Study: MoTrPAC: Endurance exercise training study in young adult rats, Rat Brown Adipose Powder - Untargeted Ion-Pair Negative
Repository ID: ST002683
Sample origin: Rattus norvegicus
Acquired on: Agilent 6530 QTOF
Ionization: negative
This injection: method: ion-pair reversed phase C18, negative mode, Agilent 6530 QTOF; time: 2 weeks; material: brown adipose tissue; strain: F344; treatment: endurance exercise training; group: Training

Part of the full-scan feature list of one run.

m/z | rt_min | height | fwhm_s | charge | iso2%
116.929 | 0.93 | 1.6e4 | 29 | - | -
667.008 | 1.00 | 2.8e4 | 4 | - | -
568.027 | 1.00 | 2.2e4 | 4 | - | -
665.011 | 1.03 | 4.9e4 | 4 | - | -
643.014 | 1.03 | 4.0e4 | 6 | - | -
747.016 | 1.03 | 2.2e4 | 4 | - | -
764.991 | 1.03 | 1.4e4 | 4 | - | -
500.998 | 1.05 | 1.0e5 | 5 | 1 | 18
680.985 | 1.05 | 8.5e4 | 4 | 1 | 27
583.004 | 1.05 | 8.2e4 | 6 | 1 | -
658.989 | 1.05 | 4.9e4 | 6 | - | -
762.991 | 1.05 | 4.9e4 | 4 | - | -
740.995 | 1.05 | 4.4e4 | 6 | - | -
567.029 | 1.05 | 3.1e4 | 6 | - | -
59.016 | 1.10 | 6.3e4 | 11 | - | -
500.977 | 1.15 | 8.7e4 | 3 | 1 | -
403.000 | 1.15 | 8.2e4 | 4 | - | -
517.193 | 1.15 | 7.8e4 | 4 | - | -
582.981 | 1.15 | 7.0e4 | 3 | - | -
305.023 | 1.15 | 6.1e4 | 4 | 1 | -
485.004 | 1.15 | 4.7e4 | 4 | - | -
223.020 | 1.15 | 4.6e4 | 4 | - | -
403.121 | 1.15 | 3.4e4 | 3 | 1 | -
583.101 | 1.15 | 2.7e4 | 3 | - | -
307.103 | 1.15 | 2.6e4 | 4 | - | -
239.115 | 1.17 | 2.4e5 | 4 | 1 | -
225.100 | 1.17 | 1.0e5 | 4 | 1 | -
501.219 | 1.17 | 8.3e4 | 4 | - | -
387.026 | 1.17 | 3.5e4 | 4 | - | -
567.006 | 1.17 | 3.3e4 | 4 | - | -
416.166 | 1.17 | 1.5e4 | 4 | - | -
432.141 | 1.17 | 1.3e4 | 4 | - | -
469.029 | 1.17 | 1.3e4 | 4 | - | -
980.016 | 1.18 | 3.9e5 | 3 | 1 | 4
154.063 | 1.18 | 1.5e4 | 6 | - | -
220.119 | 1.20 | 1.1e5 | 3 | 1 | -
400.220 | 1.20 | 2.0e4 | 4 | - | -
146.082 | 1.22 | 4.2e4 | 4 | - | -
104.036 | 1.22 | 3.1e4 | 3 | - | -
179.056 | 1.22 | 2.4e4 | 3 | - | -
131.047 | 1.22 | 1.3e4 | 3 | - | -
410.128 | 1.23 | 1.5e5 | 3 | 1 | 10
145.062 | 1.23 | 1.2e5 | 4 | - | -
285.113 | 1.23 | 4.5e4 | 4 | - | -
306.167 | 1.23 | 2.3e4 | 3 | - | -
316.117 | 1.23 | 2.0e4 | 4 | - | -
402.165 | 1.23 | 1.7e4 | 3 | - | -
660.157 | 1.25 | 7.7e4 | 3 | - | -
381.110 | 1.25 | 6.9e4 | 5 | - | -
785.171 | 1.25 | 5.5e4 | 3 | - | -
910.186 | 1.25 | 5.5e4 | 3 | - | -
1035.200 | 1.25 | 4.4e4 | 3 | - | -
662.155 | 1.25 | 1.5e4 | 3 | - | -
499.052 | 1.27 | 2.2e5 | 4 | 1 | 19
874.096 | 1.27 | 2.0e5 | 4 | 1 | 37
749.081 | 1.27 | 1.8e5 | 4 | 1 | 33
999.110 | 1.27 | 1.4e5 | 4 | - | -
624.067 | 1.27 | 1.4e5 | 4 | 1 | 26
1001.107 | 1.27 | 6.2e4 | 4 | - | -
1131.194 | 1.27 | 4.0e4 | 4 | - | -
1006.180 | 1.27 | 3.2e4 | 4 | - | -
1133.195 | 1.27 | 1.7e4 | 4 | - | -
1008.178 | 1.27 | 1.1e4 | 4 | - | -
249.023 | 1.28 | 3.2e5 | 6 | 1 | 10
630.122 | 1.28 | 1.4e5 | 3 | - | -
880.151 | 1.28 | 1.0e5 | 4 | - | -
755.136 | 1.28 | 8.9e4 | 4 | - | -
374.037 | 1.28 | 2.6e4 | 5 | 1 | -
124.008 | 1.30 | 5.9e5 | 7 | 1 | 5
505.107 | 1.30 | 1.5e5 | 4 | - | -
636.176 | 1.30 | 1.4e5 | 4 | 1 | 18
886.206 | 1.30 | 6.7e4 | 3 | 1 | -
761.191 | 1.30 | 5.0e4 | 4 | - | -
79.958 | 1.30 | 4.9e4 | 7 | - | -
380.092 | 1.30 | 4.4e4 | 5 | - | -
507.106 | 1.30 | 2.3e4 | 3 | - | -
364.092 | 1.30 | 1.2e4 | 6 | 1 | -
511.161 | 1.32 | 9.0e4 | 4 | 1 | 13
773.300 | 1.32 | 4.6e4 | 3 | 1 | 17
904.369 | 1.32 | 3.3e4 | 3 | 1 | -
898.315 | 1.32 | 3.0e4 | 4 | 1 | -
1160.454 | 1.32 | 2.7e4 | 4 | - | -
767.246 | 1.32 | 2.4e4 | 3 | - | -
642.231 | 1.32 | 1.8e4 | 3 | - | -
387.162 | 1.32 | 1.1e4 | 5 | - | -
779.355 | 1.33 | 2.7e5 | 4 | 1 | 11
88.041 | 1.33 | 1.7e5 | 5 | 1 | -
1172.563 | 1.33 | 8.2e4 | 4 | 1 | 20
648.285 | 1.33 | 6.8e4 | 4 | 1 | 11
386.146 | 1.33 | 5.4e4 | 4 | - | -
654.340 | 1.33 | 5.3e4 | 4 | 1 | -
392.201 | 1.33 | 5.1e4 | 4 | 1 | -
517.216 | 1.33 | 4.5e4 | 4 | 1 | -
785.409 | 1.33 | 4.2e4 | 4 | 1 | -
1178.618 | 1.33 | 4.2e4 | 4 | 1 | -
261.132 | 1.33 | 3.8e4 | 4 | 1 | -
523.270 | 1.33 | 3.0e4 | 4 | - | -
255.077 | 1.33 | 2.7e4 | 4 | - | -
310.126 | 1.33 | 1.6e4 | 6 | 1 | -
916.478 | 1.33 | 1.4e4 | 4 | - | -
118.051 | 1.33 | 1.1e4 | 6 | - | -
130.063 | 1.35 | 1.5e5 | 5 | 1 | -
595.317 | 1.35 | 7.0e4 | 4 | 1 | -
851.401 | 1.35 | 5.1e4 | 4 | 1 | 15
857.456 | 1.35 | 4.3e4 | 4 | 1 | -
367.106 | 1.35 | 3.2e4 | 5 | 1 | -
464.248 | 1.35 | 2.8e4 | 4 | - | -
589.262 | 1.35 | 2.2e4 | 4 | - | -
333.178 | 1.35 | 1.9e4 | 4 | - | -
726.387 | 1.35 | 1.7e4 | 4 | - | -
452.138 | 1.35 | 1.6e4 | 4 | 1 | -
283.114 | 1.37 | 1.3e4 | 5 | 1 | 28
667.363 | 1.37 | 1.3e4 | 4 | - | -
228.082 | 1.38 | 2.2e4 | 4 | - | -
313.129 | 1.38 | 1.3e4 | 4 | - | -
255.111 | 1.40 | 6.3e4 | 5 | 1 | -
173.094 | 1.40 | 2.6e4 | 4 | - | -
140.012 | 1.42 | 3.6e4 | 18 | - | -
242.080 | 1.42 | 1.8e4 | 6 | - | -
78.960 | 1.42 | 1.4e4 | 18 | - | -
418.139 | 1.42 | 1.2e4 | 5 | 1 | 20
173.010 | 1.42 | 1.2e4 | 11 | - | -
116.072 | 1.43 | 4.3e4 | 8 | 1 | -
239.115 | 1.45 | 1.2e4 | 16 | - | -
111.020 | 1.71 | 2.2e4 | 9 | - | -
230.047 | 1.78 | 1.8e4 | 9 | 1 | -
148.044 | 1.80 | 2.8e4 | 8 | 1 | -
226.084 | 1.80 | 2.2e4 | 13 | 1 | -
319.077 | 1.80 | 1.6e4 | 7 | 1 | 11
375.135 | 1.80 | 1.5e4 | 8 | 1 | -
306.033 | 1.81 | 1.9e4 | 10 | 1 | -
388.036 | 1.81 | 1.3e4 | 11 | 1 | 9
234.976 | 1.91 | 2.2e4 | 36 | - | -
141.017 | 1.93 | 2.1e4 | 35 | - | -
381.010 | 1.93 | 1.8e4 | 17 | 1 | -
299.007 | 1.95 | 2.0e4 | 18 | 1 | -
463.013 | 1.95 | 1.3e4 | 15 | - | -
374.993 | 1.95 | 1.2e4 | 18 | - | -
217.003 | 1.96 | 3.7e4 | 26 | 1 | -
135.032 | 2.03 | 1.2e4 | 13 | 1 | -
180.067 | 2.20 | 4.4e4 | 8 | 1 | -
333.143 | 2.20 | 1.7e4 | 8 | 1 | -
283.164 | 2.20 | 1.5e4 | 7 | 1 | -
383.125 | 2.20 | 1.1e4 | 8 | 1 | -
151.026 | 2.26 | 4.5e4 | 14 | 1 | -
370.080 | 2.31 | 1.3e4 | 23 | 1 | -
212.091 | 2.36 | 1.9e4 | 11 | - | -
441.153 | 2.36 | 1.3e4 | 11 | - | -
283.164 | 2.38 | 4.3e4 | 8 | 1 | -
436.242 | 2.38 | 2.3e4 | 6 | 1 | -
430.224 | 2.38 | 2.1e4 | 7 | 1 | -
359.150 | 2.38 | 2.1e4 | 9 | 1 | -
365.169 | 2.38 | 1.7e4 | 9 | 1 | -
589.319 | 2.38 | 1.3e4 | 6 | 1 | -
132.924 | 2.38 | 1.1e4 | 16 | - | -
442.261 | 2.38 | 1.1e4 | 6 | - | -
243.062 | 2.40 | 8.6e4 | 12 | 1 | 2
374.157 | 2.40 | 6.9e4 | 9 | 1 | 4
130.088 | 2.40 | 3.8e4 | 9 | 1 | -
289.184 | 2.40 | 2.2e4 | 7 | - | -
380.177 | 2.40 | 1.4e4 | 8 | 1 | -
396.139 | 2.40 | 1.4e4 | 10 | 1 | -
512.226 | 2.40 | 1.3e4 | 8 | 1 | -
288.077 | 2.41 | 1.7e4 | 23 | - | -
117.929 | 2.41 | 1.7e4 | 16 | - | -
99.926 | 2.41 | 1.2e4 | 17 | - | -
116.929 | 2.43 | 1.4e5 | 16 | - | -
130.944 | 2.43 | 2.1e4 | 17 | - | -
359.003 | 2.46 | 1.4e4 | 15 | 1 | 103
217.003 | 2.55 | 2.4e4 | 20 | - | -
141.017 | 2.55 | 1.2e4 | 18 | - | -
418.140 | 2.83 | 1.1e4 | 5 | 1 | -
980.016 | 2.86 | 2.7e5 | 4 | 1 | 14
1037.930 | 2.86 | 9.3e4 | 4 | 1 | 11
1051.945 | 2.86 | 1.8e4 | 4 | 1 | -
267.074 | 3.58 | 2.6e4 | 12 | 1 | -
315.081 | 3.76 | 2.9e4 | 10 | 1 | -
245.971 | 3.76 | 2.0e4 | 8 | 1 | -
183.971 | 3.76 | 1.8e4 | 7 | 1 | -
146.046 | 3.78 | 4.6e4 | 11 | 1 | -
331.047 | 3.78 | 1.8e4 | 9 | 1 | -
116.929 | 3.88 | 2.6e4 | 27 | 1 | -
217.003 | 4.04 | 1.6e4 | 23 | 1 | -
234.976 | 4.08 | 1.2e4 | 25 | 1 | 44
158.939 | 4.14 | 1.5e4 | 24 | - | -
183.016 | 4.58 | 1.4e4 | 11 | - | -
167.021 | 4.58 | 1.1e4 | 10 | - | -
980.017 | 4.61 | 3.2e5 | 4 | 1 | 5
1037.931 | 4.61 | 5.4e4 | 4 | 1 | 13
1079.942 | 4.61 | 1.8e4 | 4 | 1 | -
1051.947 | 4.61 | 1.7e4 | 4 | 1 | 14
164.072 | 4.62 | 1.4e4 | 7 | 1 | -
158.939 | 4.82 | 1.6e4 | 79 | - | -
547.121 | 5.01 | 4.9e4 | 9 | 1 | 7
487.100 | 5.01 | 3.8e4 | 9 | 1 | 4
605.036 | 5.01 | 1.4e4 | 10 | 1 | 9
428.026 | 5.01 | 1.2e4 | 11 | - | -
217.003 | 5.19 | 1.4e4 | 62 | - | -
333.059 | 5.31 | 3.9e4 | 5 | 1 | -
234.976 | 5.32 | 1.2e4 | 79 | - | -
